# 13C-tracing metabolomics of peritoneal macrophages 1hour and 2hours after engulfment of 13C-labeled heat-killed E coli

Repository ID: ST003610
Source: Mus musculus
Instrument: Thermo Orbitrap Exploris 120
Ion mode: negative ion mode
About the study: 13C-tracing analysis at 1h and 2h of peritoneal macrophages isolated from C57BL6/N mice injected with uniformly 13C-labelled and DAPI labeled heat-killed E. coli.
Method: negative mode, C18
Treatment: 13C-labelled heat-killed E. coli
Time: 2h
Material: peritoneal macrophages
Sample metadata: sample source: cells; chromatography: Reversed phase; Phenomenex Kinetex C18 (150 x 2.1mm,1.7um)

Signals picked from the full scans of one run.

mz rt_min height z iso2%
745.558 2.95 1.0e5 - -
375.302 2.95 9.8e4 - -
529.297 2.95 8.4e4 - -
501.248 2.95 7.8e4 - -
680.476 2.95 7.2e4 - -
173.082 2.95 7.0e4 - -
112.999 2.95 6.6e4 - -
80.391 2.95 6.1e4 - -
687.479 2.96 1.7e5 2 -
338.237 2.96 1.2e5 - -
573.323 2.96 1.1e5 - -
754.551 2.96 7.3e4 - -
762.508 2.96 2.3e5 1 -
779.576 2.96 1.1e5 - -
823.441 2.96 1.0e5 - -
738.629 2.96 9.7e4 - -
650.305 2.96 8.4e4 - -
762.585 2.96 7.0e4 - -
514.358 2.96 4.0e5 - -
537.395 2.96 2.3e5 - -
80.280 2.96 1.4e5 - -
740.500 2.96 1.2e5 - -
591.343 2.96 1.1e5 - -
313.165 2.96 9.4e4 - -
166.994 2.96 6.3e4 - -
337.019 2.97 7.9e4 - -
83.025 2.97 4.9e5 - -
715.511 2.97 1.3e5 - -
156.866 2.97 1.2e5 - -
91.816 2.97 1.1e5 - -
199.007 2.97 8.8e4 - -
631.365 2.97 8.0e4 - -
588.536 2.98 2.1e5 - -
669.298 2.98 1.7e5 - -
169.834 2.98 1.4e5 - -
471.274 2.98 1.4e5 - -
298.156 2.98 1.3e5 - -
357.132 2.98 9.9e4 - -
547.422 2.98 8.3e4 - -
348.093 2.98 8.1e4 - -
830.583 2.98 5.6e4 - -
574.477 2.98 4.2e5 - -
149.995 2.98 1.6e5 - -
697.464 2.98 1.1e5 - -
714.428 2.98 9.5e4 - -
538.377 2.98 7.9e4 - -
344.170 2.99 2.4e5 1 -
445.256 2.99 1.2e5 - -
613.560 2.99 1.1e5 - -
421.156 2.99 5.8e4 - -
511.473 2.99 5.4e5 1 -
753.550 2.99 8.8e4 - -
443.269 2.99 8.2e4 - -
417.341 3.00 5.1e5 1 -
83.025 3.00 4.6e5 - -
724.519 3.00 4.1e5 - -
659.379 3.00 3.3e5 - -
65.059 3.00 3.0e5 - -
91.317 3.00 2.9e5 - -
495.318 3.00 2.3e5 - -
539.390 3.00 1.7e5 - -
511.334 3.00 1.6e5 - -
525.357 3.00 1.4e5 - -
160.868 3.00 1.3e5 - -
791.403 3.00 1.3e5 1 -
65.170 3.00 1.1e5 - -
374.133 3.00 1.1e5 - -
734.435 3.00 1.1e5 - -
365.235 3.00 9.3e4 - -
699.516 3.00 8.1e4 - -
799.552 3.00 8.1e4 - -
561.438 3.00 2.2e5 - -
127.341 3.00 1.7e5 - -
575.482 3.00 1.7e5 1 -
661.376 3.00 1.6e5 - -
768.550 3.00 1.1e5 - -
370.269 3.00 9.5e4 - -
430.215 3.00 7.3e4 - -
75.395 3.00 7.3e4 - -
820.498 3.00 6.4e4 - -
482.334 3.00 2.1e5 - -
313.192 3.00 1.5e5 - -
402.142 3.00 1.4e5 - -
202.970 3.01 1.9e5 - -
159.942 3.01 1.1e5 - -
513.303 3.01 1.1e5 - -
842.547 3.01 1.0e5 - -
547.235 3.01 1.0e5 - -
654.442 3.01 9.2e4 - -
309.174 3.01 1.2e5 - -
138.896 3.01 1.1e5 - -
383.257 3.01 9.1e4 - -
551.363 3.01 5.7e4 - -
849.644 3.02 1.3e5 - -
759.508 3.02 1.2e5 - -
791.543 3.02 1.1e5 - -
363.327 3.02 8.1e4 - -
365.280 3.02 5.3e5 - -
389.326 3.02 1.5e5 - -
341.169 3.02 1.3e5 - -
389.296 3.02 1.3e5 - -
698.469 3.02 1.2e5 - -
670.301 3.02 8.9e4 - -
311.981 3.02 7.6e4 - -
91.567 3.02 6.8e4 - -
439.283 3.02 6.6e4 - -
741.528 3.02 6.5e4 - -
112.015 3.03 1.1e5 - -
615.372 3.03 6.1e4 - -
680.477 3.03 9.2e4 - -
418.344 3.03 8.1e4 - -
667.316 3.03 6.0e4 - -
896.587 3.04 2.8e5 1 28
822.439 3.04 2.5e5 1 -
365.245 3.04 2.5e5 - -
509.329 3.04 2.1e5 - -
377.237 3.04 1.4e5 - -
779.578 3.04 1.2e5 - -
547.422 3.04 1.1e5 - -
780.472 3.04 1.0e5 - -
407.060 3.04 9.3e4 - -
407.266 3.04 7.1e4 - -
317.225 3.04 3.2e5 1 38
814.557 3.04 1.2e5 - -
91.816 3.04 1.1e5 - -
765.527 3.04 1.0e5 - -
763.533 3.04 6.6e4 - -
681.543 3.05 1.2e5 - -
489.265 3.05 1.0e5 - -
89.024 3.05 1.0e5 - -
204.967 3.05 5.9e4 - -
369.268 3.05 4.9e5 - -
75.284 3.05 1.9e5 - -
511.334 3.05 1.4e5 - -
841.570 3.05 1.3e5 - -
647.306 3.05 3.6e5 - -
377.086 3.05 1.1e5 - -
573.323 3.05 1.0e5 - -
91.816 3.05 9.5e4 - -
277.058 3.05 8.0e4 - -
792.576 3.05 7.7e4 - -
345.174 3.05 7.3e4 - -
759.579 3.05 5.5e4 - -
128.035 3.06 1.2e5 - -
168.989 3.06 1.1e5 - -
101.024 3.06 8.4e4 - -
134.866 3.06 7.9e4 - -
509.383 3.06 3.8e5 1 -
673.481 3.06 1.2e5 - -
740.500 3.06 1.2e5 - -
727.548 3.06 1.0e5 1 -
147.019 3.06 8.6e4 - -
650.521 3.06 7.4e4 - -
604.354 3.07 8.3e4 - -
185.075 3.07 7.5e4 - -
146.035 3.07 7.3e4 - -
369.268 3.07 5.1e5 - -
127.341 3.07 1.6e5 - -
585.502 3.07 1.4e5 - -
160.943 3.07 9.5e4 - -
753.548 3.07 8.2e4 - -
307.195 3.07 7.7e4 - -
565.245 3.07 5.7e4 - -
509.384 3.08 3.4e5 - -
160.937 3.08 1.9e5 - -
648.308 3.08 1.7e5 - -
538.396 3.08 1.2e5 - -
464.315 3.08 1.2e5 - -
343.181 3.08 6.5e4 - -
734.498 3.08 1.0e5 - -
471.274 3.08 1.0e5 - -
715.423 3.08 1.0e5 - -
375.302 3.08 8.5e4 - -
803.556 3.08 7.8e4 - -
529.297 3.08 7.5e4 - -
734.436 3.09 1.3e5 - -
97.328 3.09 8.9e4 - -
670.300 3.09 7.5e4 - -
700.484 3.09 7.2e4 - -
367.246 3.09 2.6e5 - -
344.170 3.09 1.9e5 - -
365.237 3.09 1.3e5 - -
712.487 3.09 1.0e5 - -
88.004 3.09 9.4e4 - -
737.625 3.09 8.0e4 - -
365.253 3.09 4.9e5 - -
177.913 3.09 3.7e5 - -
379.244 3.09 1.5e5 - -
345.174 3.09 1.2e5 - -
313.165 3.09 8.4e4 - -
662.379 3.09 8.1e4 - -
798.558 3.09 8.1e4 - -
121.016 3.09 8.0e4 - -
725.522 3.09 7.7e4 - -
75.009 3.09 7.2e4 - -
509.336 3.10 3.9e5 - -
367.246 3.10 2.9e5 - -
91.317 3.10 2.6e5 - -
154.869 3.10 2.5e5 - -
511.334 3.10 1.9e5 - -
